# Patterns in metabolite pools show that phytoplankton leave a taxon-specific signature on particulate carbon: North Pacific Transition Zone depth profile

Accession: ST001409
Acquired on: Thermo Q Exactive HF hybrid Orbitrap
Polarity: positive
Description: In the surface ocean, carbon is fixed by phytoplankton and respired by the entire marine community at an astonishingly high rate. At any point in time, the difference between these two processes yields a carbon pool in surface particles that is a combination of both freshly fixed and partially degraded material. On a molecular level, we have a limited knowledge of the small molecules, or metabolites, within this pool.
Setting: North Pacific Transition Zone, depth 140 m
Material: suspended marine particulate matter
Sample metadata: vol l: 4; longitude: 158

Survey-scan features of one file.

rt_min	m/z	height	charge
15.35	343.971	3.8e4	-
15.35	342.941	3.7e4	-
15.36	329.990	1.3e5	-
15.36	328.994	1.2e5	-
15.36	280.263	8.2e4	-
15.36	403.940	6.5e4	-
15.36	95.086	4.4e4	-
15.36	288.964	3.7e4	-
15.36	458.882	3.4e4	-
15.38	312.040	1.5e5	-
15.38	286.967	1.4e5	-
15.38	307.941	3.4e4	-
15.39	226.976	3.9e4	-
15.39	190.050	3.6e4	-
15.41	304.977	2.0e5	-
15.41	469.905	7.2e4	-
15.41	189.160	5.7e4	-
15.41	143.030	5.2e4	-
15.41	223.096	3.5e4	-
15.42	137.056	3.8e4	-
15.44	155.107	3.3e4	-
15.47	226.034	5.6e4	-
15.47	112.076	4.3e4	-
15.47	163.133	4.1e4	-
15.47	154.097	3.7e4	-
15.47	145.989	3.3e4	-
15.48	172.133	6.5e4	-
15.48	139.028	4.6e4	-
15.48	352.961	3.9e4	-
15.48	167.043	3.2e4	-
15.50	473.964	1.7e5	-
15.51	341.994	1.3e5	-
15.51	474.965	1.0e5	-
15.51	168.050	3.8e4	-
15.53	183.033	2.2e5	-
15.53	343.991	6.6e4	-
15.53	189.062	4.4e4	-
15.54	136.087	6.8e4	-
15.54	126.077	4.7e4	-
15.54	266.223	3.9e4	-
